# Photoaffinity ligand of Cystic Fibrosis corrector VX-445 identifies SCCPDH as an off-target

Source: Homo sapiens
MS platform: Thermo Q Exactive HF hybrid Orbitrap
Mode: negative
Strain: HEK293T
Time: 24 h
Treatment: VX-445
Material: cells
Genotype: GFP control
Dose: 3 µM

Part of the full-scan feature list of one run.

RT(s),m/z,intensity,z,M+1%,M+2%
804,116.928,4.5e4,-,-,-
804,190.928,6.9e4,-,-,-
805,134.046,7.1e4,-,-,-
806,112.985,2.0e5,-,-,-
806,109.040,3.9e4,-,-,-
807,104.025,4.4e4,-,-,-
807,112.985,2.0e5,-,-,-
808,89.024,2.1e5,-,-,-
808,132.867,9.5e4,-,-,-
808,111.008,2.7e4,-,-,-
808,78.959,1.5e5,-,-,-
809,146.938,4.5e4,-,-,-
809,84.009,2.2e4,-,-,-
810,134.046,7.3e4,-,-,-
811,576.912,3.3e4,-,-,-
811,134.047,7.8e4,-,-,-
812,90.010,5.5e4,1,5,-
813,109.040,3.9e4,-,-,-
813,106.041,7.0e4,-,-,-
814,132.867,8.3e4,-,-,-
815,134.047,7.3e4,-,-,-
815,112.985,2.0e5,-,-,-
816,78.959,1.4e5,-,-,-
816,90.010,5.3e4,-,-,-
817,190.928,6.5e4,1,5,-
817,134.047,7.1e4,-,-,-
817,132.867,9.3e4,-,-,-
818,190.928,6.2e4,-,-,-
818,111.008,2.4e4,-,-,-
819,132.867,9.2e4,-,-,-
821,190.928,6.0e4,-,-,-
821,78.959,1.4e5,-,-,-
822,134.047,7.5e4,-,-,-
822,164.956,3.5e4,-,-,-
825,190.928,6.3e4,-,-,-
825,90.010,6.1e4,-,-,-
825,104.025,4.4e4,-,-,-
825,112.985,2.2e5,-,-,-
825,89.024,2.0e5,-,-,-
825,109.040,4.0e4,-,-,-
825,146.938,4.2e4,-,-,-
826,78.959,1.4e5,-,-,-
826,132.867,9.5e4,-,-,-
826,106.041,6.0e4,1,7,-
827,116.928,4.3e4,-,-,-
827,89.024,2.1e5,-,-,-
827,134.046,7.7e4,-,-,-
827,107.025,5.3e4,-,-,-
829,78.959,1.4e5,-,-,-
830,112.985,2.0e5,-,-,-
830,116.928,4.5e4,-,-,-
831,190.928,6.3e4,-,-,-
831,90.010,5.4e4,-,-,-
831,146.938,4.3e4,-,-,-
831,95.025,3.4e4,-,-,-
831,134.047,7.8e4,-,-,-
832,132.867,9.1e4,-,-,-
832,134.047,8.1e4,-,-,-
832,107.025,5.1e4,-,-,-
834,106.041,7.2e4,-,-,-
834,112.985,2.1e5,-,-,-
834,146.965,3.4e4,-,-,-
835,134.047,7.1e4,-,-,-
835,132.867,9.2e4,-,-,-
836,190.928,6.4e4,-,-,-
836,78.959,1.3e5,-,-,-
837,191.019,2.5e5,-,-,-
837,132.867,9.1e4,-,-,-
838,94.005,2.5e4,-,-,-
838,116.928,4.4e4,-,-,-
838,90.010,5.7e4,-,-,-
840,190.928,5.9e4,-,-,-
840,132.867,9.6e4,-,-,-
841,89.024,2.0e5,-,-,-
842,132.867,9.2e4,-,-,-
842,90.010,5.8e4,-,-,-
842,146.938,4.4e4,-,-,-
843,104.025,4.2e4,-,-,-
843,78.959,1.3e5,-,-,-
843,91.030,3.2e4,-,-,-
843,111.008,2.4e4,-,-,-
843,89.024,2.0e5,-,-,-
843,116.928,4.5e4,-,-,-
843,112.985,2.1e5,-,-,-
843,107.024,5.2e4,-,-,-
844,191.019,2.4e5,-,-,-
844,104.025,4.7e4,-,-,-
845,106.041,6.3e4,-,-,-
845,90.010,6.1e4,-,-,-
845,89.024,2.0e5,-,-,-
845,104.025,4.4e4,-,-,-
845,91.030,3.2e4,-,-,-
846,191.019,2.5e5,-,-,-
846,146.938,4.0e4,-,-,-
846,116.928,5.0e4,-,-,-
847,78.959,1.3e5,-,-,-
847,109.040,4.2e4,-,-,-
847,132.867,9.2e4,-,-,-
847,89.024,2.0e5,-,-,-
848,121.040,3.5e4,-,-,-
848,90.010,5.8e4,-,-,-
848,146.938,4.1e4,-,-,-
848,95.025,3.2e4,-,-,-
849,89.024,1.9e5,-,-,-
850,190.928,6.4e4,-,-,-
850,109.040,4.2e4,-,-,-
851,106.041,9.5e4,-,-,-
851,89.024,1.9e5,-,-,-
851,134.047,8.3e4,-,-,-
852,190.928,6.1e4,-,-,-
852,132.867,8.7e4,-,-,-
853,190.928,5.6e4,-,-,-
853,190.928,5.8e4,-,-,-
854,104.025,4.7e4,-,-,-
854,132.867,9.8e4,-,-,-
854,107.025,5.4e4,-,-,-
854,84.009,2.4e4,-,-,-
855,106.041,6.6e4,-,-,-
856,134.047,7.7e4,-,-,-
857,146.965,3.9e4,-,-,-
858,89.024,2.1e5,-,-,-
858,190.928,6.1e4,-,-,-
858,90.010,6.0e4,1,6,-
859,191.019,2.4e5,-,-,-
859,94.005,2.7e4,-,-,-
860,116.928,3.9e4,-,-,-
860,104.025,4.6e4,-,-,-
861,112.985,2.1e5,-,-,-
862,190.928,6.1e4,-,-,-
862,107.025,5.4e4,-,-,-
862,146.938,4.4e4,-,-,-
863,78.959,1.4e5,-,-,-
864,132.867,9.3e4,-,-,-
864,116.928,4.1e4,-,-,-
866,106.041,8.3e4,-,-,-
866,107.025,5.1e4,-,-,-
866,109.040,4.4e4,-,-,-
866,112.985,2.1e5,-,-,-
866,89.024,2.0e5,-,-,-
866,132.867,1.0e5,-,-,-
866,90.010,6.1e4,-,-,-
867,106.041,6.3e4,-,-,-
867,121.040,3.4e4,-,-,-
868,191.019,2.2e5,-,-,-
868,89.024,2.1e5,-,-,-
868,90.010,5.5e4,-,-,-
868,116.928,4.0e4,-,-,-
870,132.867,9.8e4,-,-,-
870,91.030,3.3e4,-,-,-
870,116.025,2.7e4,-,-,-
870,107.025,5.2e4,-,-,-
872,190.928,6.0e4,-,-,-
872,106.041,7.9e4,-,-,-
872,116.928,4.0e4,-,-,-
873,107.025,5.6e4,-,-,-
873,191.019,2.1e5,-,-,-
873,95.025,3.7e4,-,-,-
874,91.030,3.3e4,-,-,-
874,89.024,1.9e5,-,-,-
875,146.961,2.9e4,-,-,-
875,190.928,5.8e4,-,-,-
875,112.985,2.1e5,-,-,-
876,106.041,7.0e4,1,8,-
876,107.025,5.1e4,-,-,-
877,90.010,5.9e4,1,6,-
877,78.959,1.3e5,-,-,-
877,134.047,7.9e4,-,-,-
879,104.025,4.7e4,1,7,-
879,112.985,2.1e5,-,-,-
880,90.010,5.9e4,-,-,-
880,107.025,5.4e4,-,-,-
881,134.047,7.7e4,-,-,-
881,116.025,2.8e4,-,-,-
881,106.041,7.2e4,-,-,-
882,146.965,4.5e4,-,-,-
882,146.938,4.3e4,-,-,-
883,190.928,6.2e4,1,5,-
883,95.025,3.6e4,-,-,-
883,112.985,2.2e5,-,-,-
883,91.030,3.3e4,-,-,-
884,89.024,1.9e5,-,-,-
884,134.047,6.9e4,-,-,-
885,146.938,4.4e4,-,-,-
885,121.040,3.4e4,-,-,-
886,107.025,5.7e4,-,-,-
886,90.010,5.7e4,1,6,-
886,78.959,1.2e5,-,-,-
887,132.867,1.1e5,-,-,-
887,89.024,2.0e5,-,-,-
887,146.965,4.6e4,-,-,-
887,134.047,7.8e4,-,-,-
888,132.867,1.2e5,-,-,-
888,89.024,1.9e5,-,-,-
888,121.040,3.1e4,1,11,-
888,132.867,1.1e5,-,-,-
888,107.025,5.9e4,-,-,-
888,116.928,3.6e4,-,-,-
890,134.047,8.3e4,-,-,-
890,91.030,3.7e4,-,-,-
890,190.928,6.2e4,-,-,-
890,134.047,7.7e4,-,-,-
891,191.019,1.8e5,-,-,-
891,89.024,1.9e5,-,-,-
892,134.047,7.6e4,-,-,-
892,112.985,2.1e5,-,-,-
892,90.010,5.7e4,-,-,-
892,104.025,4.4e4,-,-,-
892,95.025,3.9e4,-,-,-
893,112.985,2.2e5,-,-,-
893,132.867,1.0e5,-,-,-
893,109.040,4.5e4,-,-,-
893,191.019,1.8e5,-,-,-
893,190.928,6.3e4,-,-,-
893,146.938,4.7e4,-,-,-
894,89.024,2.0e5,-,-,-
894,90.010,6.2e4,-,-,-
894,146.965,4.7e4,-,-,-
894,112.985,2.2e5,-,-,-
894,134.047,7.6e4,-,-,-
894,107.025,6.2e4,-,-,-
896,106.041,7.5e4,-,-,-
896,83.025,2.9e4,-,-,-
897,191.019,1.8e5,-,-,-
897,104.025,4.6e4,-,-,-
898,190.928,6.3e4,-,-,-
900,134.047,7.5e4,-,-,-
900,78.959,1.2e5,-,-,-
900,112.985,2.3e5,-,-,-
900,109.040,4.3e4,1,7,-
900,174.956,2.3e5,-,-,-
900,107.025,5.2e4,-,-,-
901,132.867,1.1e5,-,-,-
902,174.956,2.4e5,-,-,-
903,109.040,4.4e4,-,-,-
903,174.956,2.4e5,-,-,-
903,106.041,8.7e4,-,-,-
904,89.024,1.9e5,-,-,-
904,132.867,1.1e5,-,-,-
904,121.040,3.5e4,-,-,-
905,106.040,5.1e4,-,-,-
905,190.928,6.3e4,-,-,-
905,132.867,1.0e5,-,-,-
905,91.030,3.3e4,-,-,-
906,190.928,6.3e4,-,-,-
908,174.956,2.4e5,-,-,-
908,112.985,2.2e5,-,-,-
908,89.024,1.9e5,-,-,-
908,146.965,5.2e4,-,-,-
909,132.867,1.1e5,-,-,-
909,90.010,5.9e4,-,-,-
909,78.959,1.2e5,-,-,-
909,107.025,5.9e4,-,-,-
909,112.985,2.2e5,-,-,-
909,191.019,1.6e5,-,-,-
910,89.024,1.9e5,-,-,-
911,90.010,5.8e4,-,-,-
911,107.025,5.6e4,-,-,-
911,132.867,1.2e5,-,-,-
913,191.019,1.5e5,-,-,-
913,106.041,8.4e4,-,-,-
913,95.025,3.6e4,-,-,-
913,190.928,6.3e4,1,6,-
914,90.010,5.8e4,-,-,-
914,134.047,7.3e4,-,-,-
916,112.985,2.2e5,-,-,-
916,104.025,4.7e4,-,-,-
916,89.024,2.0e5,-,-,-
916,106.041,6.7e4,-,-,-
917,146.965,5.2e4,-,-,-
917,146.938,4.6e4,-,-,-
918,191.019,1.5e5,-,-,-
918,78.959,1.1e5,-,-,-
918,89.024,1.8e5,-,-,-
918,95.025,3.8e4,-,-,-
920,104.025,4.7e4,-,-,-
920,174.956,2.4e5,-,-,-
920,146.965,5.6e4,-,-,-
920,190.928,6.6e4,-,-,-
920,83.025,2.8e4,-,-,-
920,106.041,7.0e4,-,-,-
920,164.956,3.5e4,-,-,-
920,116.025,2.7e4,-,-,-
921,134.047,8.1e4,-,-,-
923,132.867,1.2e5,-,-,-
923,191.019,1.5e5,-,-,-
923,106.041,8.0e4,-,-,-
923,107.025,5.9e4,-,-,-
923,174.956,2.3e5,-,-,-
923,116.928,3.8e4,-,-,-
924,78.959,1.2e5,-,-,-
924,90.010,5.7e4,-,-,-
924,146.965,5.7e4,-,-,-
924,146.938,4.5e4,-,-,-
925,121.040,3.7e4,-,-,-
926,89.024,2.0e5,-,-,-
926,190.928,6.4e4,-,-,-
926,106.041,5.5e4,-,-,-
926,174.956,2.2e5,-,-,-
928,112.985,2.2e5,-,-,-
928,174.956,2.2e5,-,-,-
928,107.025,5.9e4,1,7,-
928,132.867,1.2e5,-,-,-
928,106.041,9.0e4,-,-,-
928,91.030,3.7e4,-,-,-
928,109.040,4.4e4,-,-,-
929,191.019,1.5e5,-,-,-
929,174.956,2.3e5,-,-,-
929,78.959,1.1e5,-,-,-
930,190.928,6.2e4,-,-,-
930,146.965,5.6e4,-,-,-
930,104.025,5.0e4,-,-,-
930,89.024,2.0e5,-,-,-
932,132.867,1.2e5,-,-,-
932,190.928,6.5e4,-,-,-
933,146.965,5.9e4,-,-,-
933,116.928,3.8e4,-,-,-
933,112.985,2.2e5,-,-,-
933,107.025,6.0e4,-,-,-
934,95.025,3.5e4,-,-,-
936,146.965,5.4e4,-,-,-
937,78.959,1.2e5,-,-,-
937,91.030,3.3e4,-,-,-
938,174.956,2.3e5,-,-,-
938,190.928,6.7e4,-,-,-
938,107.025,5.2e4,-,-,-
938,146.938,4.4e4,-,-,-
938,132.867,1.3e5,-,-,-
938,134.047,7.3e4,-,-,-
940,95.025,3.7e4,-,-,-
940,174.956,2.2e5,-,-,-
940,78.959,1.1e5,-,-,-
940,90.010,6.3e4,1,5,-
940,107.025,5.1e4,-,-,-
940,190.928,6.5e4,-,-,-
940,146.965,6.2e4,-,-,-
942,116.928,3.8e4,-,-,-
942,174.956,2.2e5,-,-,-
942,93.009,2.6e4,-,-,-
943,190.928,6.2e4,-,-,-
943,104.025,4.5e4,-,-,-
943,146.938,4.4e4,-,-,-
944,89.024,1.9e5,-,-,-
944,174.956,2.3e5,-,-,-
944,190.928,6.4e4,-,-,-
944,146.965,5.8e4,-,-,-
945,116.928,3.8e4,-,-,-
946,134.047,7.3e4,-,-,-
946,190.928,6.5e4,-,-,-
947,174.956,2.3e5,-,-,-
947,146.965,5.9e4,-,-,-
947,174.956,2.3e5,-,-,-
947,191.019,1.2e5,-,-,-
947,107.025,6.0e4,-,-,-
948,109.040,4.4e4,-,-,-
948,112.985,2.2e5,-,-,-
948,78.959,1.0e5,-,-,-
948,146.938,4.1e4,-,-,-
949,112.985,2.1e5,-,-,-
950,89.024,2.0e5,-,-,-
950,90.010,5.9e4,-,-,-
950,134.047,8.0e4,-,-,-
950,174.956,2.2e5,-,-,-
950,191.019,1.2e5,-,-,-
950,132.867,1.2e5,-,-,-
950,134.046,7.3e4,-,-,-
951,78.959,1.1e5,-,-,-
951,190.928,6.3e4,-,-,-
952,107.025,5.6e4,-,-,-
952,104.025,4.6e4,-,-,-
953,132.867,1.2e5,-,-,-
954,78.959,1.0e5,-,-,-
954,134.047,6.8e4,-,-,-
955,90.010,5.7e4,-,-,-
955,191.019,1.2e5,-,-,-
955,106.041,8.6e4,-,-,-
955,134.047,7.1e4,-,-,-
955,146.965,6.2e4,-,-,-
957,112.985,2.3e5,-,-,-
957,89.024,2.0e5,-,-,-
957,190.928,6.2e4,-,-,-
957,146.965,6.2e4,-,-,-
957,134.047,7.4e4,-,-,-
958,95.025,3.6e4,-,-,-
958,174.956,2.3e5,-,-,-
958,78.959,1.1e5,-,-,-
958,146.965,6.7e4,-,-,-
958,190.928,6.6e4,-,-,-
960,174.956,2.3e5,-,-,-
960,134.047,7.4e4,-,-,-
961,146.938,4.6e4,-,-,-
961,104.025,4.5e4,-,-,-
962,90.010,6.5e4,-,-,-
962,84.009,2.6e4,-,-,-
962,146.965,6.4e4,-,-,-
963,174.956,2.2e5,-,-,-
963,132.867,1.3e5,-,-,-
963,134.047,7.5e4,-,-,-
963,89.024,1.9e5,-,-,-
964,107.025,5.6e4,-,-,-
964,90.010,6.1e4,-,-,-
